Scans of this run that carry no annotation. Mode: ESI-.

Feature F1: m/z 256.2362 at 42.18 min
  (132.9292,0.5)
  (256.2364,100.0)

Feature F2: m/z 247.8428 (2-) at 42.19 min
  (103.9567,8.1)
  (105.9549,4.1)
  (123.9021,70.6)
  (125.8999,100.0)
  (147.9467,11.0)
  (149.9448,5.7)
  (203.8531,22.1)

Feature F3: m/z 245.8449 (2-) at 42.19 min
  (103.9567,8.4)
  (123.9021,100.0)
  (147.9467,8.6)
  (201.8553,14.3)

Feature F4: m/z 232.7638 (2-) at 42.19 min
  (59.0133,100.0)
  (132.8679,37.5)
  (134.8654,47.6)
  (188.9858,6.7)
  (214.9143,5.6)
  (232.7641,4.6)

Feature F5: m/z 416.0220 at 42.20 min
  (59.0133,100.0)

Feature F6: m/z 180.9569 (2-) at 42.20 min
  (59.0133,40.5)
  (83.0248,2.1)
  (92.9770,100.0)
  (136.9670,62.6)

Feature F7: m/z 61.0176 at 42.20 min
  (60.9926,0.8)
  (61.0176,100.0)

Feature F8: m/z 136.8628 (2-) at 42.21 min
  (59.0133,9.9)
  (92.9770,11.2)
  (94.9805,0.8)
  (136.8628,100.0)

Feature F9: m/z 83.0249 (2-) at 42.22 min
  (65.0141,8.2)
  (65.9980,1.0)
  (66.0565,0.9)
  (66.2786,0.9)
  (68.0012,9.4)
  (70.7059,1.0)
  (83.0248,100.0)
  (85.2781,1.0)
  (91.6323,2.2)
  (92.0105,0.9)
  (94.0752,0.9)
  (95.0148,0.9)
  (100.8023,1.1)
  (103.0686,1.1)

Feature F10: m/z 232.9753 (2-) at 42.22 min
  (59.0133,100.0)
  (132.8680,27.9)
  (134.8655,34.2)
  (188.9857,6.1)
  (214.9142,5.5)

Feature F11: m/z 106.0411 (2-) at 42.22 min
  (64.0188,9.1)
  (65.0141,11.7)
  (91.6339,0.7)
  (106.0411,100.0)

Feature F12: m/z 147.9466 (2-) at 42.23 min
  (59.0133,2.5)
  (103.9567,100.0)
  (147.9466,3.8)

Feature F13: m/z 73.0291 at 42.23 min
  (57.9307,0.7)
  (63.0919,0.7)
  (73.0291,100.0)

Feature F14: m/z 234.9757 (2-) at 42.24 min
  (59.0133,100.0)
  (130.9648,2.5)
  (131.9727,8.6)
  (132.8680,13.1)
  (134.8655,73.6)
  (136.8629,36.5)
  (175.9626,5.7)
  (177.0922,9.9)
  (218.0949,7.8)

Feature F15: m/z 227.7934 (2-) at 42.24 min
  (125.8999,83.9)
  (127.8974,100.0)
  (227.7936,29.1)

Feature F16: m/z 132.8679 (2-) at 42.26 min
  (132.8679,100.0)

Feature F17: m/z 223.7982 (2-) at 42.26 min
  (123.9020,100.0)
  (125.8998,90.7)
  (223.7982,25.8)

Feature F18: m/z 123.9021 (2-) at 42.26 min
  (74.1344,0.5)
  (82.0296,0.5)
  (82.0407,0.7)
  (123.9021,100.0)

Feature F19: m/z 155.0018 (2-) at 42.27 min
  (69.6847,24.1)
  (76.8977,19.6)
  (83.0500,20.0)
  (91.6333,28.6)
  (95.0502,20.5)
  (96.9696,31.4)
  (111.0816,28.8)
  (113.0608,39.9)
  (126.1839,19.5)
  (137.0608,21.9)
  (139.8921,27.3)
  (151.1944,23.3)
  (156.7184,20.2)
  (172.9581,100.0)

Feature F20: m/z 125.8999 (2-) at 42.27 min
  (71.4694,0.7)
  (125.8998,100.0)

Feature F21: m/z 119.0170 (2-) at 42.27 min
  (60.9745,3.2)
  (76.9697,40.8)
  (94.9806,12.5)
  (101.0063,4.7)
  (117.0014,2.3)
  (119.0170,100.0)
  (137.0275,2.7)

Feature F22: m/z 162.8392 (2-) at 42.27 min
  (119.0502,2.1)
  (121.0521,0.8)
  (121.0658,0.5)
  (125.9000,1.5)
  (162.8392,100.0)

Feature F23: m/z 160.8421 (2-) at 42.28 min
  (91.6329,1.0)
  (116.9178,5.1)
  (123.9020,1.4)
  (125.8998,3.3)
  (145.8908,1.1)
  (160.8422,100.0)

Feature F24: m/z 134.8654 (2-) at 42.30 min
  (134.8654,100.0)
  (135.0451,0.6)

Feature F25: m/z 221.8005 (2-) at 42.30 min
  (123.9021,100.0)
  (221.8006,13.4)

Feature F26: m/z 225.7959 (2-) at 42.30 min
  (123.9021,25.2)
  (125.8998,100.0)
  (127.8974,26.2)
  (225.7960,21.1)

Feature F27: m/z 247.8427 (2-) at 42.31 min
  (103.9567,8.0)
  (105.9548,4.7)
  (123.9021,72.1)
  (125.8999,100.0)
  (147.9466,9.7)
  (149.9448,5.4)
  (203.8531,24.1)

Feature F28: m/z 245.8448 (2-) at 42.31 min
  (103.9567,7.8)
  (123.9021,100.0)
  (147.9467,8.1)
  (201.8553,14.2)

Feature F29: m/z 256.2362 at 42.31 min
  (219.8453,1.8)
  (256.2364,100.0)

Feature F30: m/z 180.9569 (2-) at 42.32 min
  (59.0133,44.4)
  (92.9770,100.0)
  (136.9670,67.0)

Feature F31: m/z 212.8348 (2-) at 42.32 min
  (114.9363,100.0)
  (123.9021,29.4)
  (212.8349,13.6)

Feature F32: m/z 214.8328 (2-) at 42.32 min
  (114.9363,100.0)
  (116.9345,56.0)
  (123.9021,18.6)
  (125.8999,23.8)
  (214.8328,21.0)

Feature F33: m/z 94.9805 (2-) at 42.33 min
  (76.9697,100.0)
  (94.9806,55.4)

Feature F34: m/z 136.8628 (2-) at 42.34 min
  (59.0133,7.5)
  (92.9770,8.3)
  (94.9807,0.8)
  (136.8628,100.0)

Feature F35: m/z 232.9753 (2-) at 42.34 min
  (59.0133,100.0)
  (132.8679,15.8)
  (134.8655,20.0)
  (141.0018,2.9)
  (188.9857,6.0)
  (214.9142,5.5)
  (238.9959,2.5)

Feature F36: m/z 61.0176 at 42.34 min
  (60.9926,0.5)
  (61.0176,100.0)

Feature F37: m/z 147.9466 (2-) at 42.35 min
  (59.0132,2.0)
  (103.9567,100.0)
  (147.9467,4.2)

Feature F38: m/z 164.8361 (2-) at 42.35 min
  (56.3012,0.6)
  (68.3714,0.6)
  (73.3363,0.5)
  (74.0431,0.5)
  (77.0024,0.5)
  (104.0916,0.5)
  (106.5913,0.5)
  (119.6607,0.6)
  (121.0293,0.6)
  (122.4336,0.5)
  (149.0096,1.3)
  (150.0331,0.6)
  (164.8362,100.0)
  (177.7557,0.6)

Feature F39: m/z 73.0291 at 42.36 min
  (61.9225,0.9)
  (66.3502,1.1)
  (70.0688,0.9)
  (73.0291,100.0)

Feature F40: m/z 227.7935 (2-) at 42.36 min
  (125.8999,85.4)
  (127.8974,100.0)
  (227.7937,26.8)

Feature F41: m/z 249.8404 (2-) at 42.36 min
  (103.9567,3.3)
  (105.9549,6.2)
  (125.8999,100.0)
  (127.8974,45.4)
  (147.9465,4.9)
  (149.9448,10.1)
  (165.9570,2.9)
  (205.8511,17.5)

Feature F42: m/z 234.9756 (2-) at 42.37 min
  (59.0133,100.0)
  (131.9726,8.0)
  (132.8679,9.8)
  (134.8654,52.8)
  (136.8629,24.5)
  (175.9627,7.9)

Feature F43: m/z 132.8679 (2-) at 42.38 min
  (132.8679,100.0)
  (132.9294,0.6)

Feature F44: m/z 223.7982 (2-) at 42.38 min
  (123.9021,100.0)
  (125.8998,93.0)
  (223.7983,28.7)

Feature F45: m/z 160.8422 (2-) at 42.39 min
  (116.9177,2.0)
  (125.8997,1.1)
  (145.8907,0.7)
  (160.8422,100.0)

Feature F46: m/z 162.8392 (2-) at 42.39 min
  (119.0502,0.8)
  (162.8392,100.0)

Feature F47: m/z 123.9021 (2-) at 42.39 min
  (82.0408,0.7)
  (123.9021,100.0)

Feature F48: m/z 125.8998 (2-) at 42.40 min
  (71.4713,0.5)
  (125.8998,100.0)

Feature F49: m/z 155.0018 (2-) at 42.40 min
  (59.0132,36.0)
  (67.9972,24.9)
  (78.9588,55.2)
  (96.9600,29.3)
  (96.9698,100.0)
  (98.3160,28.1)
  (104.7753,34.4)
  (111.0813,45.3)
  (113.0609,43.4)
  (139.1523,31.6)
  (139.8925,63.7)
  (144.2560,28.8)
  (144.5762,26.8)
  (172.9580,69.2)

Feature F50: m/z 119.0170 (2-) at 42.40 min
  (60.9745,3.2)
  (76.9697,39.6)
  (91.6323,0.8)
  (94.9806,12.7)
  (101.0066,3.6)
  (117.0014,2.2)
  (119.0170,100.0)

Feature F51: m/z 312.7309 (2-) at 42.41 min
  (114.9363,43.5)
  (116.9345,12.0)
  (123.9021,13.6)
  (125.9000,6.5)
  (212.8349,70.1)
  (214.8328,100.0)
  (221.8008,2.9)
  (223.7982,17.4)

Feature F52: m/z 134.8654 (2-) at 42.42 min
  (134.8654,100.0)

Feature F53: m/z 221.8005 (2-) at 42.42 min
  (123.9021,100.0)
  (221.8006,13.7)

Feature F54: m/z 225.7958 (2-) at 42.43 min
  (123.9021,25.9)
  (125.8998,100.0)
  (127.8974,25.3)
  (225.7960,20.4)

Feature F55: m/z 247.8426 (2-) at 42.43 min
  (103.9567,7.4)
  (105.9549,6.2)
  (123.9021,60.7)
  (125.8998,100.0)
  (147.9467,9.1)
  (149.9447,5.6)
  (203.8531,23.5)

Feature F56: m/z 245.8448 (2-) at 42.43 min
  (103.9567,7.1)
  (123.9021,100.0)
  (147.9466,8.5)
  (201.8553,12.3)

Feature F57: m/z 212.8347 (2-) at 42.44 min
  (114.9363,100.0)
  (123.9021,30.2)
  (212.8349,13.5)

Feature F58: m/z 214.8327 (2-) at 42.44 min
  (114.9363,100.0)
  (116.9345,57.6)
  (123.9021,15.6)
  (125.9000,24.5)
  (214.8328,20.2)

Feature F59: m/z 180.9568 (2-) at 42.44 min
  (59.0133,43.8)
  (92.9770,100.0)
  (136.9670,66.7)

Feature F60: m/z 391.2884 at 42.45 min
  (59.0133,100.0)

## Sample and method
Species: Mus musculus
Mass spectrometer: Thermo Exactive Plus Orbitrap
Study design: Mouse bone marrow-derived macrophages were stimulated with LPS, cystine starvation, or both to study a lytic cell death driven by innate immune signaling and metabolic disruption. Polar metabolites were profiled by untargeted HILIC LC-MS in positive and negative modes.
Material: bone marrow-derived macrophages
Treatment: cystine starvation plus LPS
Method: HILIC, negative mode
Genotype: wild type
Time: 9 h
Study: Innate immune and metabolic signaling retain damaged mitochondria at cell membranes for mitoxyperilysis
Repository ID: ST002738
